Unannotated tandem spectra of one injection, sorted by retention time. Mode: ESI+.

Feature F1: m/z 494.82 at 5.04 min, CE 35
```text
mz:168.15; h:2
mz:176.95; h:5
mz:225.13; h:2
mz:256.44; h:3
mz:273.08; h:2
mz:275.24; h:3
mz:349.15; h:3
mz:361.00; h:4
mz:393.38; h:4
mz:400.43; h:3
mz:413.20; h:4
mz:420.84; h:9
mz:422.89; h:4
mz:425.22; h:7
mz:435.18; h:4
mz:437.19; h:14
mz:451.07; h:6
mz:451.98; h:2
mz:453.78; h:100
mz:458.95; h:3
mz:463.53; h:3
mz:465.32; h:10
mz:466.88; h:5
mz:467.49; h:4
mz:470.97; h:8
mz:471.77; h:10
mz:473.66; h:4
mz:476.49; h:8
mz:477.32; h:7
mz:483.60; h:2
mz:495.19; h:2
```

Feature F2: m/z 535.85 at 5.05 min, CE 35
```text
mz:196.29; h:26
mz:233.11; h:14
mz:236.23; h:22
mz:262.16; h:26
mz:277.27; h:34
mz:284.51; h:38
mz:285.51; h:12
mz:306.22; h:18
mz:313.29; h:22
mz:325.22; h:18
mz:350.38; h:26
mz:373.03; h:21
mz:377.17; h:20
mz:390.16; h:13
mz:394.78; h:14
mz:400.92; h:15
mz:405.97; h:26
mz:417.25; h:24
mz:430.04; h:13
mz:441.05; h:17
mz:460.34; h:18
mz:463.36; h:53
mz:473.21; h:18
mz:491.92; h:38
mz:497.43; h:14
mz:500.02; h:56
mz:505.42; h:15
mz:506.31; h:34
mz:508.21; h:23
mz:512.44; h:20
mz:513.33; h:89
mz:514.23; h:55
mz:517.33; h:47
mz:518.28; h:100
mz:520.47; h:24
mz:522.17; h:12
```

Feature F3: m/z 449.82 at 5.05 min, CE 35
```text
mz:179.06; h:11
mz:187.03; h:22
mz:196.91; h:10
mz:218.96; h:9
mz:235.86; h:21
mz:251.33; h:12
mz:274.22; h:28
mz:275.45; h:19
mz:286.06; h:23
mz:304.56; h:20
mz:306.76; h:53
mz:307.50; h:19
mz:329.41; h:14
mz:335.46; h:31
mz:337.64; h:12
mz:351.96; h:11
mz:357.31; h:21
mz:359.50; h:10
mz:360.13; h:9
mz:387.56; h:26
mz:389.24; h:44
mz:396.04; h:65
mz:399.41; h:31
mz:401.26; h:12
mz:403.25; h:9
mz:405.24; h:20
mz:406.61; h:14
mz:408.34; h:17
mz:413.15; h:18
mz:414.09; h:29
mz:419.20; h:100
mz:421.51; h:17
mz:427.37; h:30
mz:431.46; h:29
mz:432.31; h:16
mz:440.19; h:44
```

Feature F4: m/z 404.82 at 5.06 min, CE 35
```text
mz:146.05; h:7
mz:209.20; h:6
mz:219.63; h:8
mz:221.14; h:5
mz:229.08; h:6
mz:260.97; h:6
mz:264.15; h:6
mz:266.70; h:10
mz:272.92; h:5
mz:280.79; h:6
mz:282.47; h:10
mz:284.35; h:6
mz:304.34; h:6
mz:308.15; h:6
mz:313.03; h:6
mz:316.40; h:15
mz:326.24; h:5
mz:327.25; h:18
mz:332.27; h:28
mz:345.11; h:22
mz:345.71; h:6
mz:351.09; h:25
mz:352.05; h:9
mz:357.58; h:17
mz:358.19; h:18
mz:363.10; h:25
mz:363.96; h:79
mz:368.58; h:5
mz:375.17; h:15
mz:375.92; h:28
mz:383.96; h:39
mz:386.03; h:21
mz:387.22; h:100
mz:388.33; h:10
mz:390.16; h:62
mz:404.51; h:10
```

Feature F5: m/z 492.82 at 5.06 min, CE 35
```text
mz:174.42; h:17
mz:203.01; h:12
mz:209.98; h:11
mz:216.89; h:37
mz:242.85; h:16
mz:248.77; h:8
mz:264.84; h:15
mz:312.95; h:21
mz:314.19; h:9
mz:320.12; h:41
mz:322.91; h:21
mz:332.74; h:12
mz:373.89; h:9
mz:379.08; h:17
mz:380.33; h:47
mz:402.06; h:30
mz:403.27; h:18
mz:405.32; h:14
mz:418.04; h:23
mz:425.36; h:49
mz:429.25; h:17
mz:432.96; h:18
mz:433.94; h:24
mz:438.96; h:98
mz:447.11; h:74
mz:448.10; h:33
mz:451.22; h:45
mz:452.10; h:27
mz:455.59; h:27
mz:463.46; h:89
mz:464.40; h:56
mz:469.70; h:25
mz:471.97; h:9
mz:475.18; h:100
mz:478.29; h:15
mz:483.65; h:29
```

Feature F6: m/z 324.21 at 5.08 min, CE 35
```text
mz:212.08; h:3
mz:268.09; h:100
```

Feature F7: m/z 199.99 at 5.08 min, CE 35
```text
mz:158.83; h:100
mz:172.08; h:3
mz:176.68; h:3
mz:181.86; h:8
```

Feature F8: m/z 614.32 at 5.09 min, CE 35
```text
mz:281.29; h:14
mz:298.26; h:35
mz:305.44; h:46
mz:306.66; h:41
mz:307.34; h:100
mz:310.31; h:13
mz:349.16; h:38
mz:397.11; h:14
mz:488.87; h:14
mz:523.82; h:53
mz:524.63; h:16
mz:531.86; h:28
mz:548.53; h:55
mz:555.20; h:10
mz:567.99; h:19
mz:569.47; h:24
mz:572.77; h:9
mz:584.47; h:38
mz:595.27; h:77
mz:596.47; h:37
mz:608.72; h:26
```

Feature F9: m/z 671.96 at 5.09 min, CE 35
```text
mz:220.96; h:42
mz:249.23; h:27
mz:256.86; h:13
mz:314.58; h:8
mz:397.14; h:41
mz:410.93; h:25
mz:419.27; h:10
mz:420.22; h:11
mz:455.05; h:7
mz:463.27; h:42
mz:489.49; h:7
mz:513.17; h:15
mz:567.27; h:100
mz:636.72; h:27
mz:646.56; h:47
mz:653.97; h:38
mz:655.15; h:55
```

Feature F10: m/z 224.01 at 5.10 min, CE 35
```text
mz:148.08; h:3
mz:164.18; h:4
mz:168.01; h:2
mz:177.97; h:6
mz:180.27; h:3
mz:182.78; h:100
mz:194.05; h:6
mz:196.03; h:14
mz:203.62; h:3
mz:204.40; h:3
mz:205.30; h:7
mz:205.98; h:39
mz:206.91; h:5
mz:208.07; h:12
mz:210.16; h:3
```

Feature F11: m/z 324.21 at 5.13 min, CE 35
```text
mz:212.09; h:3
mz:268.14; h:100
```

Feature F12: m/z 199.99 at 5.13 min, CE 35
```text
mz:158.88; h:100
mz:172.02; h:4
mz:181.96; h:8
```

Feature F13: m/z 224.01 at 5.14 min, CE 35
```text
mz:131.79; h:2
mz:149.85; h:5
mz:164.02; h:7
mz:167.86; h:2
mz:177.99; h:6
mz:182.79; h:100
mz:194.03; h:3
mz:196.00; h:11
mz:200.71; h:6
mz:205.41; h:3
mz:206.05; h:32
mz:207.02; h:7
mz:208.06; h:13
```

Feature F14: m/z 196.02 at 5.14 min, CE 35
```text
mz:83.89; h:3
mz:88.92; h:3
mz:111.90; h:3
mz:121.79; h:3
mz:125.94; h:2
mz:133.05; h:4
mz:133.94; h:2
mz:135.94; h:2
mz:137.86; h:7
mz:139.04; h:12
mz:150.06; h:10
mz:152.30; h:5
mz:154.30; h:8
mz:154.91; h:100
mz:161.04; h:2
mz:167.18; h:4
mz:168.02; h:13
mz:177.97; h:28
mz:187.44; h:3
```

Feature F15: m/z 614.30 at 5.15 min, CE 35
```text
mz:248.91; h:10
mz:283.26; h:9
mz:305.34; h:10
mz:306.50; h:13
mz:307.59; h:48
mz:330.39; h:16
mz:349.52; h:16
mz:358.39; h:39
mz:379.96; h:15
mz:456.38; h:32
mz:466.17; h:7
mz:522.06; h:22
mz:524.13; h:21
mz:550.07; h:36
mz:567.93; h:19
mz:568.75; h:23
mz:572.82; h:60
mz:581.30; h:25
mz:583.59; h:100
mz:585.15; h:19
mz:596.18; h:10
```

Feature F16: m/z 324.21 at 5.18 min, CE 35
```text
mz:211.96; h:3
mz:268.12; h:100
```

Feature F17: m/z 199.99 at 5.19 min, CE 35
```text
mz:158.83; h:100
mz:172.07; h:2
mz:176.74; h:2
mz:182.09; h:7
```

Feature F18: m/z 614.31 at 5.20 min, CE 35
```text
mz:307.65; h:44
mz:331.28; h:31
mz:345.95; h:99
mz:350.54; h:45
mz:455.69; h:87
mz:568.35; h:30
mz:569.43; h:47
mz:572.72; h:100
mz:596.17; h:25
mz:597.35; h:12
mz:604.01; h:79
mz:604.97; h:51
```

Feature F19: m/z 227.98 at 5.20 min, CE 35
```text
mz:182.09; h:5
mz:186.79; h:100
mz:205.00; h:3
mz:209.17; h:3
mz:210.13; h:9
mz:210.96; h:2
```

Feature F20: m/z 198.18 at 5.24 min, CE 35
```text
mz:57.87; h:5
mz:66.86; h:20
mz:68.90; h:52
mz:70.85; h:9
mz:71.86; h:23
mz:78.91; h:23
mz:80.91; h:54
mz:82.87; h:100
mz:84.96; h:8
mz:85.92; h:23
mz:92.84; h:41
mz:94.98; h:43
mz:96.96; h:84
mz:99.99; h:42
mz:106.85; h:40
mz:108.97; h:15
mz:109.89; h:8
mz:110.91; h:30
mz:114.07; h:26
mz:120.95; h:71
mz:122.98; h:7
mz:124.00; h:6
mz:124.97; h:18
mz:128.10; h:31
mz:134.97; h:8
mz:138.04; h:7
mz:138.99; h:12
mz:142.09; h:8
mz:152.04; h:5
mz:156.00; h:19
mz:156.89; h:36
mz:163.10; h:13
mz:170.06; h:10
mz:180.00; h:56
mz:181.04; h:11
mz:198.17; h:5
```

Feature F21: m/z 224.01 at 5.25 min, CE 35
```text
mz:80.79; h:2
mz:144.83; h:2
mz:162.04; h:2
mz:164.03; h:3
mz:165.80; h:4
mz:167.39; h:2
mz:178.03; h:9
mz:179.87; h:3
mz:182.86; h:100
mz:188.08; h:2
mz:196.01; h:12
mz:200.67; h:4
mz:203.81; h:2
mz:205.48; h:5
mz:206.10; h:55
mz:207.22; h:19
mz:208.11; h:17
```

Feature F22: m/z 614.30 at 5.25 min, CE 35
```text
mz:279.19; h:15
mz:281.08; h:20
mz:305.29; h:22
mz:307.28; h:100
mz:332.16; h:17
mz:333.45; h:20
mz:337.19; h:33
mz:349.33; h:24
mz:358.95; h:48
mz:361.18; h:12
mz:473.27; h:27
mz:523.89; h:37
mz:553.60; h:38
mz:572.72; h:66
mz:578.40; h:57
```

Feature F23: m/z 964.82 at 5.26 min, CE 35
```text
mz:884.47; h:100
```

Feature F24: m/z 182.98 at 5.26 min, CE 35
```text
mz:141.79; h:100
mz:164.99; h:2
```

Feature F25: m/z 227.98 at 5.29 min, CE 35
```text
mz:182.05; h:6
mz:186.83; h:100
mz:200.14; h:3
mz:209.24; h:3
mz:210.13; h:9
```

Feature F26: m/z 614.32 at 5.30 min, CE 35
```text
mz:287.87; h:15
mz:300.29; h:19
mz:308.43; h:100
mz:328.24; h:16
mz:489.05; h:36
mz:493.08; h:37
mz:530.21; h:18
mz:560.57; h:15
mz:567.65; h:31
mz:572.91; h:24
mz:590.78; h:15
mz:595.89; h:86
```

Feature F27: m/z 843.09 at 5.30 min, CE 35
```text
mz:436.95; h:24
mz:788.23; h:100
mz:796.58; h:73
mz:798.76; h:37
mz:825.36; h:100
```

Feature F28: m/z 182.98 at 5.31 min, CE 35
```text
mz:141.76; h:100
mz:164.95; h:2
```

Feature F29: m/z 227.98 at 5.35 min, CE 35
```text
mz:182.05; h:4
mz:186.85; h:100
mz:200.00; h:3
mz:209.08; h:3
mz:210.04; h:8
```

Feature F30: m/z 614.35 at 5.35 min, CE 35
```text
mz:262.57; h:24
mz:305.34; h:20
mz:306.49; h:28
mz:307.41; h:26
mz:349.44; h:41
mz:420.73; h:25
mz:438.91; h:64
mz:470.02; h:16
mz:550.62; h:22
mz:553.72; h:100
mz:556.42; h:37
mz:580.12; h:54
mz:584.15; h:58
mz:593.72; h:21
mz:597.31; h:38
```

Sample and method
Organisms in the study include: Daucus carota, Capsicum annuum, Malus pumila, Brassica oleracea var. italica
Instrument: LTQ-FT (Thermo Fisher Scientific)
Sample: tissue: fruit; isolate: KDRI2022_SE62_KP009; organism: Capsicum annuum
Project: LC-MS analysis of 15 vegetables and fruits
